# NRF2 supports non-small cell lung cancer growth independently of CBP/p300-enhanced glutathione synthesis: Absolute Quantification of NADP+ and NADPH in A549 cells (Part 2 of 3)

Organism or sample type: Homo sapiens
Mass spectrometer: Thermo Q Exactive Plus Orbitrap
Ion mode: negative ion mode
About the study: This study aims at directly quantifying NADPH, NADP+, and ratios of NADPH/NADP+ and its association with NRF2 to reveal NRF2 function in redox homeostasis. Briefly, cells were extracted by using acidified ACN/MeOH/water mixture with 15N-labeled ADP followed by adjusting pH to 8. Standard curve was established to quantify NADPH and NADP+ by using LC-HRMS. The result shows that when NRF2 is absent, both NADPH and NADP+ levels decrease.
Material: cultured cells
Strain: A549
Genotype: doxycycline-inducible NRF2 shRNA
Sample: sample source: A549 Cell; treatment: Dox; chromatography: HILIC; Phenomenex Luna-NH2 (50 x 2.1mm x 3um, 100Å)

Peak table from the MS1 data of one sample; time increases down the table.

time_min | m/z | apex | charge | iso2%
1.11 | 352.978 | 7.5e4 | - | -
1.11 | 272.909 | 7.3e4 | - | -
1.11 | 250.861 | 7.3e4 | - | -
1.11 | 334.917 | 7.2e4 | - | -
1.11 | 282.937 | 6.9e4 | - | -
1.11 | 274.879 | 6.7e4 | - | -
1.11 | 224.953 | 6.0e4 | - | -
1.11 | 274.905 | 5.7e4 | - | -
1.11 | 96.922 | 1.3e6 | - | -
1.11 | 260.946 | 2.5e5 | - | -
1.11 | 144.974 | 1.4e5 | - | -
1.11 | 232.890 | 1.1e5 | - | -
1.11 | 244.072 | 9.9e4 | - | -
1.11 | 184.960 | 8.9e4 | - | -
1.11 | 172.101 | 8.2e4 | - | -
1.11 | 204.942 | 7.1e4 | - | -
1.11 | 169.978 | 6.6e4 | - | -
1.11 | 250.835 | 6.3e4 | - | -
1.11 | 308.876 | 6.2e4 | - | -
1.12 | 90.028 | 1.4e6 | - | -
1.12 | 252.915 | 1.2e5 | - | -
1.12 | 80.917 | 6.4e5 | - | -
1.12 | 78.919 | 6.0e5 | - | -
1.12 | 160.977 | 2.6e5 | - | -
1.12 | 194.906 | 7.5e4 | - | -
1.12 | 143.979 | 6.8e4 | - | -
1.12 | 308.820 | 6.2e4 | - | -
1.12 | 132.901 | 6.0e4 | - | -
1.13 | 134.895 | 1.3e6 | - | -
1.13 | 130.890 | 1.1e6 | - | -
1.13 | 197.808 | 6.1e5 | - | -
1.13 | 115.021 | 4.1e5 | - | -
1.13 | 136.892 | 3.9e5 | - | -
1.13 | 148.008 | 2.5e5 | - | -
1.13 | 221.013 | 2.3e5 | - | -
1.13 | 293.051 | 1.7e5 | - | -
1.13 | 132.921 | 1.5e5 | - | -
1.13 | 169.834 | 1.3e5 | - | -
1.13 | 167.837 | 1.3e5 | - | -
1.13 | 223.955 | 1.3e5 | - | -
1.13 | 190.055 | 1.2e5 | - | -
1.13 | 169.062 | 1.2e5 | - | -
1.13 | 293.176 | 1.1e5 | - | -
1.13 | 187.991 | 1.0e5 | - | -
1.13 | 252.109 | 8.5e4 | - | -
1.13 | 171.832 | 8.3e4 | - | -
1.13 | 476.622 | 7.7e4 | - | -
1.13 | 212.887 | 7.6e4 | - | -
1.13 | 284.832 | 7.6e4 | - | -
1.13 | 402.690 | 7.4e4 | - | -
1.13 | 202.109 | 6.3e4 | - | -
1.13 | 236.106 | 6.2e4 | - | -
1.13 | 99.926 | 6.0e4 | - | -
1.13 | 204.992 | 5.8e4 | - | -
1.13 | 262.944 | 5.7e4 | - | -
1.13 | 112.986 | 1.8e6 | - | -
1.13 | 218.104 | 1.5e6 | 1 | -
1.13 | 332.916 | 1.2e6 | - | -
1.13 | 90.028 | 9.7e5 | - | -
1.13 | 329.923 | 7.7e5 | - | -
1.13 | 155.912 | 6.1e5 | 1 | 69
1.13 | 160.062 | 5.4e5 | - | -
1.13 | 74.025 | 5.2e5 | - | -
1.13 | 116.036 | 5.0e5 | - | -
1.13 | 195.811 | 4.6e5 | - | -
1.13 | 288.986 | 3.4e5 | - | -
1.13 | 98.025 | 2.7e5 | - | -
1.13 | 256.078 | 1.6e5 | - | -
1.13 | 128.960 | 1.6e5 | - | -
1.13 | 322.078 | 1.4e5 | - | -
1.13 | 135.895 | 1.3e5 | - | -
1.13 | 173.057 | 1.3e5 | - | -
1.13 | 104.036 | 1.2e5 | - | -
1.13 | 178.051 | 1.1e5 | - | -
1.13 | 114.025 | 1.1e5 | - | -
1.13 | 118.931 | 8.9e4 | - | -
1.13 | 360.705 | 8.8e4 | - | -
1.13 | 214.884 | 8.4e4 | - | -
1.13 | 129.033 | 8.2e4 | - | -
1.13 | 340.737 | 8.2e4 | - | -
1.13 | 144.030 | 8.1e4 | - | -
1.13 | 416.667 | 8.1e4 | - | -
1.13 | 246.931 | 7.3e4 | - | -
1.13 | 458.651 | 6.9e4 | - | -
1.13 | 201.802 | 6.3e4 | - | -
1.14 | 130.890 | 1.8e6 | - | -
1.14 | 217.083 | 8.0e5 | 1 | -
1.14 | 254.080 | 4.3e5 | - | -
1.14 | 226.873 | 2.3e5 | - | -
1.14 | 228.870 | 2.3e5 | - | -
1.14 | 236.096 | 1.7e5 | - | -
1.14 | 203.068 | 1.2e5 | - | -
1.14 | 84.046 | 1.2e5 | - | -
1.14 | 184.073 | 1.1e5 | - | -
1.14 | 213.005 | 1.1e5 | - | -
1.14 | 287.990 | 1.0e5 | - | -
1.14 | 159.906 | 9.9e4 | - | -
1.14 | 236.902 | 8.7e4 | - | -
1.14 | 177.023 | 7.3e4 | - | -
1.14 | 216.124 | 6.8e4 | - | -
1.14 | 418.664 | 6.2e4 | - | -
1.14 | 252.942 | 1.8e6 | - | -
1.14 | 174.965 | 7.5e5 | - | -
1.14 | 254.939 | 7.2e5 | - | -
1.14 | 251.946 | 4.6e5 | - | -
1.14 | 270.798 | 3.7e5 | - | -
1.14 | 253.942 | 3.2e5 | - | -
1.14 | 176.962 | 2.9e5 | - | -
1.14 | 196.037 | 2.9e5 | - | -
1.14 | 174.956 | 1.7e5 | - | -
1.14 | 180.944 | 1.6e5 | - | -
1.14 | 173.968 | 1.5e5 | - | -
1.14 | 210.974 | 9.7e4 | - | -
1.14 | 358.708 | 9.5e4 | - | -
1.14 | 214.837 | 7.0e4 | - | -
1.14 | 175.965 | 6.8e4 | - | -
1.14 | 255.939 | 6.4e4 | - | -
1.14 | 237.005 | 5.9e4 | - | -
1.15 | 102.957 | 1.2e6 | - | -
1.15 | 288.909 | 1.0e6 | - | -
1.15 | 268.801 | 6.5e5 | - | -
1.15 | 233.924 | 6.2e5 | - | -
1.15 | 292.892 | 5.6e5 | - | -
1.15 | 104.954 | 4.8e5 | - | -
1.15 | 282.778 | 3.5e5 | - | -
1.15 | 287.912 | 3.3e5 | - | -
1.15 | 300.749 | 2.6e5 | - | -
1.15 | 364.889 | 2.6e5 | - | -
1.15 | 302.746 | 1.8e5 | - | -
1.15 | 214.914 | 1.6e5 | - | -
1.15 | 242.790 | 1.3e5 | - | -
1.15 | 344.731 | 1.3e5 | - | -
1.15 | 326.760 | 1.2e5 | - | -
1.15 | 289.909 | 1.2e5 | - | -
1.15 | 272.795 | 1.2e5 | - | -
1.15 | 366.887 | 1.1e5 | - | -
1.15 | 293.891 | 9.6e4 | - | -
1.15 | 240.793 | 9.5e4 | - | -
1.15 | 211.065 | 8.3e4 | - | -
1.15 | 294.888 | 7.3e4 | - | -
1.15 | 230.867 | 7.1e4 | - | -
1.15 | 400.693 | 7.0e4 | - | -
1.15 | 316.723 | 6.5e4 | - | -
1.15 | 474.625 | 6.3e4 | - | -
1.15 | 324.763 | 6.2e4 | - | -
1.15 | 256.960 | 6.0e4 | - | -
1.15 | 336.717 | 5.9e4 | - | -
1.16 | 150.887 | 1.7e6 | - | -
1.16 | 209.934 | 1.4e6 | 1 | 42
1.16 | 60.017 | 8.3e5 | - | -
1.16 | 210.843 | 7.6e5 | - | -
1.16 | 154.881 | 6.3e5 | - | -
1.16 | 284.775 | 5.8e5 | - | -
1.16 | 226.817 | 5.3e5 | - | -
1.16 | 234.921 | 5.2e5 | - | -
1.16 | 286.772 | 4.1e5 | - | -
1.16 | 266.804 | 3.6e5 | - | -
1.16 | 224.820 | 3.6e5 | - | -
1.16 | 228.814 | 2.8e5 | - | -
1.16 | 262.784 | 2.5e5 | - | -
1.16 | 278.758 | 1.9e5 | - | -
1.16 | 288.770 | 1.6e5 | - | -
1.16 | 298.752 | 1.6e5 | - | -
1.16 | 264.781 | 1.5e5 | - | -
1.16 | 268.902 | 1.4e5 | - | -
1.16 | 342.734 | 1.3e5 | - | -
1.16 | 280.755 | 1.2e5 | - | -
1.16 | 290.906 | 9.7e4 | - | -
1.16 | 310.902 | 9.6e4 | - | -
1.16 | 276.761 | 8.7e4 | - | -
1.16 | 328.757 | 8.4e4 | - | -
1.16 | 292.946 | 8.2e4 | - | -
1.16 | 198.925 | 7.5e4 | - | -
1.16 | 152.884 | 1.8e6 | - | -
1.16 | 212.840 | 3.7e5 | - | -
1.16 | 156.878 | 7.8e4 | - | -
1.16 | 304.743 | 6.8e4 | - | -
1.17 | 168.858 | 2.5e5 | - | -
1.17 | 166.861 | 2.3e5 | - | -
1.17 | 220.799 | 1.5e5 | - | -
1.17 | 266.778 | 5.9e4 | - | -
1.17 | 182.835 | 1.1e5 | - | -
1.17 | 184.832 | 1.1e5 | - | -
1.17 | 244.788 | 9.3e4 | - | -
1.17 | 170.855 | 9.2e4 | - | -
1.17 | 230.811 | 7.2e4 | - | -
1.17 | 272.972 | 5.9e4 | - | -
1.18 | 102.957 | 9.5e5 | - | -
1.18 | 270.976 | 7.1e5 | - | -
1.18 | 271.975 | 7.7e4 | - | -
1.20 | 226.969 | 2.8e5 | - | -
1.20 | 269.979 | 1.8e5 | - | -
1.20 | 192.998 | 7.4e4 | - | -
1.20 | 392.960 | 1.8e5 | - | -
1.21 | 112.896 | 7.4e5 | - | -
1.21 | 70.946 | 2.0e5 | - | -
1.21 | 142.973 | 1.7e5 | - | -
1.21 | 144.970 | 6.6e4 | - | -
1.21 | 123.950 | 5.7e4 | - | -
1.23 | 195.976 | 1.2e5 | - | -
1.23 | 89.970 | 9.5e4 | - | -
1.23 | 114.895 | 6.4e4 | - | -
1.23 | 140.976 | 1.9e5 | - | -
1.23 | 72.943 | 1.2e5 | - | -
1.23 | 200.932 | 7.3e4 | - | -
1.23 | 301.932 | 7.2e4 | - | -
1.23 | 197.974 | 7.1e4 | - | -
1.23 | 258.976 | 7.1e4 | - | -
1.24 | 302.928 | 1.2e5 | - | -
1.25 | 304.946 | 1.8e5 | - | -
1.25 | 379.910 | 1.0e5 | - | -
1.25 | 391.964 | 8.0e4 | - | -
1.25 | 193.979 | 9.5e4 | - | -
1.26 | 380.906 | 2.0e5 | - | -
1.26 | 87.973 | 1.4e5 | - | -
1.26 | 433.897 | 6.5e4 | - | -
1.28 | 112.986 | 7.2e5 | - | -
1.28 | 130.890 | 6.8e5 | - | -
1.28 | 136.034 | 2.9e5 | - | -
1.28 | 233.048 | 9.3e4 | - | -
1.29 | 92.931 | 2.6e5 | - | -
1.29 | 236.929 | 1.2e5 | - | -
1.29 | 92.932 | 9.9e4 | - | -
1.30 | 112.986 | 9.3e5 | - | -
1.30 | 174.957 | 3.0e5 | - | -
1.31 | 166.925 | 1.4e5 | - | -
1.31 | 390.886 | 7.1e4 | - | -
1.32 | 148.864 | 1.7e6 | - | -
1.32 | 164.928 | 4.7e5 | - | -
1.32 | 202.829 | 4.0e5 | - | -
1.32 | 333.062 | 3.4e5 | - | -
1.32 | 206.823 | 2.6e5 | - | -
1.32 | 150.861 | 1.8e5 | - | -
1.32 | 308.099 | 1.5e5 | - | -
1.32 | 440.873 | 9.5e4 | 1 | -
1.32 | 222.797 | 8.7e4 | - | -
1.32 | 150.887 | 1.3e6 | - | -
1.32 | 204.826 | 5.6e5 | - | -
1.32 | 335.903 | 1.5e5 | - | -
1.32 | 218.802 | 1.3e5 | - | -
1.32 | 211.028 | 6.3e4 | - | -
1.33 | 154.899 | 6.1e5 | - | -
1.33 | 336.899 | 5.3e5 | 1 | 18
1.33 | 156.896 | 3.6e5 | - | -
1.33 | 245.043 | 1.6e5 | - | -
1.33 | 487.284 | 1.1e5 | 1 | 41
1.33 | 396.865 | 7.7e4 | 1 | -
1.33 | 316.902 | 6.0e4 | - | -
1.34 | 158.893 | 6.9e4 | - | -
1.34 | 172.994 | 6.1e4 | - | -
1.34 | 256.767 | 6.0e4 | - | -
1.34 | 211.931 | 5.0e5 | 1 | -
1.34 | 174.953 | 1.4e5 | - | -
1.35 | 212.928 | 4.6e5 | - | -
1.35 | 316.981 | 9.5e4 | - | -
1.35 | 208.945 | 9.0e4 | - | -
1.35 | 208.924 | 8.3e4 | - | -
1.35 | 179.947 | 6.6e4 | - | -
1.35 | 290.906 | 8.3e4 | - | -
1.35 | 212.857 | 7.3e4 | - | -
1.35 | 320.743 | 5.8e4 | - | -
1.36 | 286.912 | 1.8e6 | - | -
1.36 | 288.909 | 8.4e5 | - | -
1.36 | 233.924 | 5.9e5 | - | -
1.36 | 234.921 | 5.1e5 | - | -
1.36 | 292.892 | 4.2e5 | - | -
1.36 | 287.912 | 3.0e5 | - | -
1.36 | 262.784 | 2.5e5 | - | -
1.36 | 364.890 | 2.1e5 | - | -
1.36 | 260.787 | 1.8e5 | - | -
1.36 | 214.914 | 1.5e5 | - | -
1.36 | 255.823 | 1.4e5 | - | -
1.36 | 268.902 | 1.3e5 | - | -
1.36 | 94.929 | 1.2e5 | - | -
1.36 | 289.909 | 1.1e5 | - | -
1.36 | 221.843 | 1.0e5 | - | -
1.36 | 235.921 | 7.1e4 | - | -
1.36 | 249.977 | 6.4e4 | - | -
1.36 | 370.869 | 6.0e4 | - | -
1.36 | 188.972 | 1.8e6 | 1 | -
1.36 | 168.915 | 1.5e6 | 1 | 61
1.36 | 174.964 | 6.5e5 | - | -
1.36 | 126.904 | 2.9e5 | - | -
1.36 | 176.962 | 2.8e5 | - | -
1.36 | 219.846 | 1.7e5 | - | -
1.36 | 326.760 | 7.8e4 | - | -
1.36 | 222.081 | 7.3e4 | - | -
1.36 | 175.965 | 6.7e4 | - | -
1.36 | 238.093 | 6.6e4 | - | -
1.37 | 208.065 | 2.0e6 | 1 | 33
1.37 | 178.943 | 1.4e6 | - | -
1.37 | 102.957 | 9.7e5 | - | -
1.37 | 254.939 | 8.7e5 | - | -
1.37 | 251.945 | 6.0e5 | - | -
1.37 | 197.958 | 5.6e5 | - | -
1.37 | 180.940 | 4.4e5 | - | -
1.37 | 253.942 | 3.7e5 | 1 | 22
1.37 | 199.954 | 2.9e5 | - | -
1.37 | 299.025 | 2.4e5 | - | -
1.37 | 250.112 | 2.4e5 | 1 | 35
1.37 | 234.931 | 2.2e5 | - | -
1.37 | 177.041 | 2.2e5 | - | -
1.37 | 226.873 | 2.2e5 | - | -
1.37 | 173.968 | 1.8e5 | - | -
1.37 | 172.908 | 1.8e5 | - | -
1.37 | 200.951 | 1.7e5 | - | -
1.37 | 152.937 | 8.6e4 | - | -
1.37 | 230.867 | 8.6e4 | - | -
1.37 | 256.935 | 7.2e4 | - | -
1.37 | 105.020 | 7.2e4 | - | -
1.37 | 328.757 | 7.2e4 | - | -
1.37 | 214.854 | 6.6e4 | - | -
1.37 | 325.019 | 6.1e4 | - | -
1.37 | 259.921 | 1.9e6 | 1 | 6
1.37 | 276.932 | 1.9e6 | - | -
1.37 | 329.923 | 1.6e6 | - | -
1.37 | 312.909 | 1.4e6 | 1 | 42
1.37 | 260.918 | 1.1e6 | - | -
1.37 | 239.004 | 5.2e5 | - | -
1.37 | 75.009 | 4.8e5 | - | -
1.37 | 275.935 | 4.5e5 | - | -
1.37 | 261.057 | 4.5e5 | - | -
1.37 | 136.892 | 4.4e5 | - | -
1.37 | 277.931 | 3.3e5 | 1 | -
1.37 | 311.912 | 3.3e5 | - | -
1.37 | 132.868 | 3.2e5 | - | -
1.37 | 228.870 | 2.6e5 | - | -
1.37 | 434.893 | 2.2e5 | 1 | 36
1.37 | 278.929 | 2.2e5 | - | -
1.37 | 380.906 | 2.1e5 | - | -
1.37 | 263.054 | 2.1e5 | - | -
1.37 | 334.912 | 2.0e5 | - | -
1.37 | 141.011 | 1.9e5 | - | -
1.37 | 157.908 | 1.7e5 | - | -
1.37 | 88.041 | 1.5e5 | - | -
1.37 | 293.176 | 1.5e5 | - | -
1.37 | 379.909 | 1.5e5 | - | -
1.37 | 269.014 | 1.4e5 | - | -
1.37 | 135.895 | 1.4e5 | - | -
1.37 | 238.008 | 1.4e5 | - | -
1.37 | 163.025 | 1.4e5 | - | -
1.37 | 181.051 | 1.4e5 | - | -
1.37 | 315.905 | 1.1e5 | - | -
1.37 | 236.902 | 9.4e4 | - | -
1.37 | 433.896 | 9.3e4 | - | -
1.37 | 136.864 | 9.0e4 | - | -
1.37 | 356.916 | 8.5e4 | - | -
1.37 | 298.029 | 7.8e4 | - | -
1.37 | 154.934 | 7.8e4 | - | -
1.37 | 236.106 | 7.6e4 | - | -
1.37 | 256.960 | 7.1e4 | - | -
1.37 | 284.832 | 6.8e4 | - | -
1.37 | 329.153 | 6.3e4 | - | -
1.37 | 196.073 | 6.3e4 | - | -
1.37 | 221.155 | 6.3e4 | - | -
1.37 | 290.088 | 6.1e4 | - | -
1.37 | 344.731 | 6.1e4 | - | -
1.37 | 76.955 | 6.0e4 | - | -
1.37 | 117.976 | 5.8e4 | - | -
1.38 | 112.986 | 1.7e6 | - | -
1.38 | 142.976 | 9.7e5 | 1 | 9
1.38 | 160.842 | 6.1e5 | - | -
1.38 | 94.981 | 4.7e5 | - | -
1.38 | 172.081 | 3.2e5 | - | -
1.38 | 178.051 | 1.9e5 | - | -
1.38 | 169.834 | 1.7e5 | - | -
1.38 | 167.837 | 1.6e5 | - | -
1.38 | 101.025 | 7.7e4 | - | -
1.38 | 141.008 | 6.9e4 | - | -
1.38 | 334.992 | 6.1e4 | - | -
1.38 | 308.876 | 5.9e4 | - | -
1.38 | 184.960 | 5.9e4 | - | -
1.38 | 82.954 | 1.5e6 | - | -
1.38 | 197.808 | 7.5e5 | - | -
1.38 | 162.839 | 6.1e5 | - | -
1.38 | 195.811 | 5.9e5 | - | -
1.38 | 84.952 | 5.0e5 | - | -
1.38 | 199.805 | 3.7e5 | - | -
1.38 | 73.030 | 3.3e5 | - | -
1.38 | 164.836 | 1.9e5 | - | -
1.38 | 250.917 | 1.7e5 | - | -
1.38 | 132.921 | 1.3e5 | - | -
1.38 | 157.065 | 9.7e4 | - | -
1.38 | 171.832 | 8.0e4 | - | -
1.38 | 176.981 | 6.8e4 | - | -
1.38 | 310.873 | 6.8e4 | - | -
1.39 | 286.912 | 1.4e6 | - | -
1.39 | 61.989 | 1.2e6 | - | -
1.39 | 118.970 | 7.6e5 | - | -
1.39 | 260.946 | 2.8e5 | - | -
1.39 | 234.922 | 2.5e5 | - | -
1.39 | 76.970 | 1.9e5 | - | -
1.39 | 226.135 | 1.7e5 | - | -
1.39 | 132.947 | 1.5e5 | - | -
1.39 | 201.802 | 9.3e4 | - | -
1.39 | 342.949 | 7.5e4 | - | -
1.39 | 262.943 | 7.5e4 | - | -
1.39 | 154.038 | 7.5e4 | - | -
1.39 | 289.909 | 7.4e4 | - | -
1.39 | 142.975 | 1.2e6 | 1 | 7
